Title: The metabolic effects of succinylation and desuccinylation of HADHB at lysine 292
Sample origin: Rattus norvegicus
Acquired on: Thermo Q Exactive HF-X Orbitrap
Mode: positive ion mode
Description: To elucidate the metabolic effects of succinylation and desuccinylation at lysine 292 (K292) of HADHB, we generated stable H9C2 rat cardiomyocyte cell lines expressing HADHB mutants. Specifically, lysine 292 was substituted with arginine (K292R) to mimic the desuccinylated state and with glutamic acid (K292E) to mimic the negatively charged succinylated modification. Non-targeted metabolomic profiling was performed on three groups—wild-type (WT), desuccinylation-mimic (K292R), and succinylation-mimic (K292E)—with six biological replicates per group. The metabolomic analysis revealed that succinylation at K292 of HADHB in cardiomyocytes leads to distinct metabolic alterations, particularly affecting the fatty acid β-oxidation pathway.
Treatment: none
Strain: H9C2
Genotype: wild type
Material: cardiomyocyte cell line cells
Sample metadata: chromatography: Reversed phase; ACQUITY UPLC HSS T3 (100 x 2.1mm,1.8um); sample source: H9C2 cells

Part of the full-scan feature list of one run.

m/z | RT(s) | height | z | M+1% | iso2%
552.725 | 168 | 5.4e6 | - | - | -
458.297 | 168 | 4.4e6 | - | - | -
204.136 | 168 | 3.6e6 | - | - | -
578.425 | 168 | 3.3e6 | - | - | -
641.703 | 168 | 2.2e6 | - | - | -
156.102 | 168 | 1.6e6 | - | - | -
528.387 | 168 | 1.6e6 | - | - | -
78.896 | 168 | 1.5e6 | - | - | -
828.429 | 169 | 9.9e6 | - | - | -
594.058 | 169 | 6.8e6 | 1 | 20 | -
679.496 | 169 | 5.2e6 | - | - | -
578.303 | 169 | 4.7e6 | - | - | -
552.175 | 169 | 4.3e6 | - | - | -
828.761 | 169 | 4.2e6 | - | - | -
678.783 | 169 | 3.7e6 | - | - | -
578.552 | 169 | 3.1e6 | - | - | -
578.177 | 169 | 2.8e6 | 2 | 47 | -
619.315 | 169 | 2.7e6 | - | - | -
528.275 | 169 | 2.4e6 | - | - | -
619.072 | 169 | 2.4e6 | - | - | -
610.184 | 169 | 2.0e6 | - | - | -
614.315 | 169 | 1.8e6 | - | - | -
578.051 | 169 | 1.7e6 | - | - | -
661.055 | 169 | 1.6e6 | - | - | -
78.880 | 169 | 1.5e6 | - | - | -
614.567 | 169 | 1.4e6 | - | - | -
78.912 | 169 | 1.2e6 | - | - | -
158.096 | 169 | 1.1e6 | - | - | -
678.927 | 169 | 6.6e6 | - | - | -
329.148 | 169 | 3.2e6 | - | - | -
594.937 | 169 | 3.0e6 | - | - | -
616.316 | 169 | 2.6e6 | - | - | -
778.136 | 169 | 2.6e6 | - | - | -
791.914 | 169 | 2.5e6 | 3 | 97 | -
777.880 | 169 | 2.0e6 | - | - | -
233.150 | 169 | 1.6e6 | - | - | -
699.646 | 169 | 1.5e6 | - | - | -
661.265 | 169 | 1.4e6 | - | - | -
78.864 | 169 | 1.2e6 | - | - | -
113.017 | 169 | 1.1e6 | - | - | -
155.325 | 169 | 9.7e5 | - | - | -
403.361 | 169 | 9.6e5 | - | - | -
155.357 | 169 | 8.9e5 | - | - | -
679.211 | 170 | 1.1e7 | - | - | -
552.286 | 170 | 9.0e6 | 3 | 103 | -
710.646 | 170 | 5.8e6 | - | - | -
827.754 | 170 | 4.3e6 | - | - | -
572.284 | 170 | 4.2e6 | 2 | 65 | -
349.183 | 170 | 4.1e6 | - | - | -
679.639 | 170 | 2.9e6 | - | - | -
695.213 | 170 | 2.9e6 | - | - | -
275.142 | 170 | 2.4e6 | - | - | -
616.444 | 170 | 2.3e6 | - | - | -
360.214 | 170 | 2.1e6 | - | - | -
612.189 | 170 | 2.0e6 | - | - | -
660.918 | 170 | 2.0e6 | - | - | -
362.211 | 170 | 1.7e6 | - | - | -
614.185 | 170 | 1.5e6 | - | - | -
478.268 | 170 | 1.2e6 | - | - | -
201.123 | 170 | 1.1e6 | - | - | -
758.972 | 171 | 9.8e6 | - | - | -
304.165 | 171 | 8.5e6 | 1 | 17 | -
758.771 | 171 | 8.5e6 | - | - | -
759.174 | 171 | 7.7e6 | - | - | -
635.304 | 171 | 6.8e6 | 1 | 32 | -
327.201 | 171 | 4.7e6 | - | - | -
528.499 | 171 | 2.4e6 | - | - | -
792.081 | 171 | 2.1e6 | 3 | 89 | -
186.118 | 171 | 1.9e6 | - | - | -
332.182 | 171 | 1.1e6 | - | - | -
131.534 | 171 | 1.1e6 | - | - | -
197.128 | 171 | 8.8e5 | - | - | -
84.081 | 172 | 1.0e7 | - | - | -
794.744 | 172 | 4.5e6 | - | - | -
565.800 | 172 | 4.2e6 | - | - | -
503.153 | 172 | 2.4e6 | - | - | -
948.213 | 172 | 2.2e6 | - | - | -
587.307 | 172 | 1.8e6 | - | - | -
623.323 | 172 | 1.5e6 | - | - | -
367.545 | 172 | 1.4e6 | - | - | -
617.690 | 172 | 1.3e6 | - | - | -
588.685 | 172 | 1.2e6 | - | - | -
182.081 | 172 | 9.4e5 | - | - | -
163.124 | 172 | 7.7e5 | - | - | -
527.164 | 173 | 6.9e6 | - | - | -
527.053 | 173 | 6.2e6 | 3 | 99 | -
530.276 | 173 | 3.7e6 | - | - | -
566.053 | 173 | 3.4e6 | - | - | -
758.568 | 173 | 3.2e6 | - | - | -
566.176 | 173 | 3.0e6 | - | - | -
503.268 | 173 | 2.5e6 | - | - | -
109.076 | 173 | 2.3e6 | - | - | -
948.464 | 173 | 2.2e6 | - | - | -
231.170 | 173 | 2.0e6 | - | - | -
592.685 | 173 | 2.0e6 | - | - | -
527.611 | 173 | 1.9e6 | - | - | -
546.788 | 173 | 1.9e6 | - | - | -
495.766 | 173 | 1.5e6 | - | - | -
646.627 | 173 | 1.4e6 | - | - | -
322.140 | 173 | 1.2e6 | - | - | -
274.111 | 173 | 9.6e5 | - | - | -
369.228 | 173 | 9.2e5 | - | - | -
680.783 | 173 | 1.1e7 | 1 | 46 | -
527.274 | 173 | 6.5e6 | - | - | -
596.684 | 173 | 6.2e6 | - | - | -
677.495 | 173 | 4.1e6 | - | - | -
677.637 | 173 | 3.5e6 | - | - | -
530.387 | 173 | 3.4e6 | - | - | -
953.298 | 173 | 2.8e6 | - | - | -
140.073 | 173 | 2.5e6 | - | - | -
953.091 | 173 | 2.4e6 | - | - | -
619.439 | 173 | 2.1e6 | - | - | -
593.559 | 173 | 1.9e6 | - | - | -
735.962 | 173 | 1.6e6 | - | - | -
206.048 | 173 | 1.4e6 | - | - | -
623.198 | 173 | 1.4e6 | - | - | -
593.436 | 173 | 1.4e6 | - | - | -
197.079 | 173 | 9.8e5 | - | - | -
75.673 | 173 | 8.9e5 | - | - | -
592.932 | 174 | 1.0e7 | - | - | -
530.053 | 174 | 8.7e6 | - | - | -
592.809 | 174 | 8.3e6 | 2 | 41 | -
593.056 | 174 | 8.3e6 | - | - | -
529.831 | 174 | 7.5e6 | 3 | 79 | -
677.921 | 174 | 2.9e6 | - | - | -
677.353 | 174 | 2.8e6 | - | - | -
624.469 | 174 | 2.7e6 | - | - | -
405.215 | 174 | 2.5e6 | - | - | -
526.943 | 174 | 2.5e6 | - | - | -
795.081 | 174 | 1.8e6 | - | - | -
218.139 | 174 | 1.8e6 | - | - | -
267.167 | 174 | 1.8e6 | - | - | -
641.704 | 174 | 1.6e6 | - | - | -
952.885 | 174 | 1.6e6 | - | - | -
790.242 | 174 | 1.6e6 | - | - | -
616.571 | 174 | 1.4e6 | - | - | -
953.501 | 174 | 1.4e6 | - | - | -
335.106 | 174 | 1.2e6 | - | - | -
123.117 | 174 | 1.0e6 | - | - | -
529.942 | 175 | 8.6e6 | - | - | -
431.225 | 175 | 7.2e6 | - | - | -
794.409 | 175 | 7.2e6 | 2 | 51 | -
681.640 | 175 | 6.9e6 | - | - | -
431.027 | 175 | 6.7e6 | - | - | -
794.241 | 175 | 5.4e6 | 3 | 127 | -
565.922 | 175 | 4.9e6 | - | - | -
538.780 | 175 | 3.4e6 | 2 | 56 | -
632.802 | 175 | 1.9e6 | - | - | -
328.224 | 175 | 1.9e6 | - | - | -
527.495 | 175 | 1.8e6 | - | - | -
160.133 | 175 | 1.7e6 | - | - | -
478.237 | 175 | 1.6e6 | - | - | -
790.409 | 175 | 1.5e6 | - | - | -
245.137 | 175 | 1.5e6 | - | - | -
208.619 | 175 | 1.2e6 | - | - | -
588.808 | 175 | 1.1e6 | - | - | -
552.844 | 175 | 1.1e6 | - | - | -
431.426 | 175 | 5.4e6 | - | - | -
431.628 | 175 | 3.3e6 | - | - | -
538.531 | 175 | 2.9e6 | 2 | 67 | -
677.778 | 175 | 2.7e6 | - | - | -
183.101 | 175 | 2.5e6 | - | - | -
503.044 | 175 | 2.3e6 | - | - | -
366.203 | 175 | 1.9e6 | - | - | -
478.486 | 175 | 1.8e6 | - | - | -
125.060 | 175 | 1.5e6 | - | - | -
509.785 | 175 | 1.3e6 | - | - | -
590.684 | 175 | 1.1e6 | - | - | -
180.066 | 176 | 1.0e7 | - | - | -
297.126 | 176 | 2.5e6 | - | - | -
138.091 | 176 | 2.0e6 | - | - | -
528.830 | 176 | 2.0e6 | - | - | -
618.572 | 176 | 1.8e6 | - | - | -
223.095 | 176 | 1.1e6 | - | - | -
111.044 | 176 | 8.4e5 | - | - | -
617.946 | 177 | 8.8e6 | - | - | -
80.050 | 177 | 8.8e6 | - | - | -
624.185 | 177 | 3.1e6 | - | - | -
591.982 | 177 | 2.3e6 | 3 | 86 | -
593.188 | 177 | 2.1e6 | - | - | -
595.061 | 177 | 2.0e6 | - | - | -
823.765 | 177 | 1.9e6 | - | - | -
217.155 | 177 | 1.5e6 | - | - | -
616.193 | 177 | 1.2e6 | - | - | -
202.047 | 177 | 1.2e6 | - | - | -
617.823 | 178 | 8.9e6 | 2 | 57 | -
105.034 | 178 | 8.3e6 | - | - | -
549.289 | 178 | 4.7e6 | 3 | 104 | -
706.225 | 178 | 3.7e6 | - | - | -
240.123 | 178 | 3.7e6 | - | - | -
492.789 | 178 | 2.7e6 | 2 | 57 | -
623.816 | 178 | 1.8e6 | - | - | -
528.944 | 178 | 1.6e6 | - | - | -
546.289 | 178 | 1.5e6 | - | - | -
705.791 | 178 | 1.4e6 | - | - | -
236.095 | 178 | 1.3e6 | - | - | -
394.197 | 178 | 1.2e6 | - | - | -
480.247 | 178 | 1.2e6 | - | - | -
129.055 | 178 | 1.2e6 | - | - | -
413.754 | 178 | 8.7e5 | - | - | -
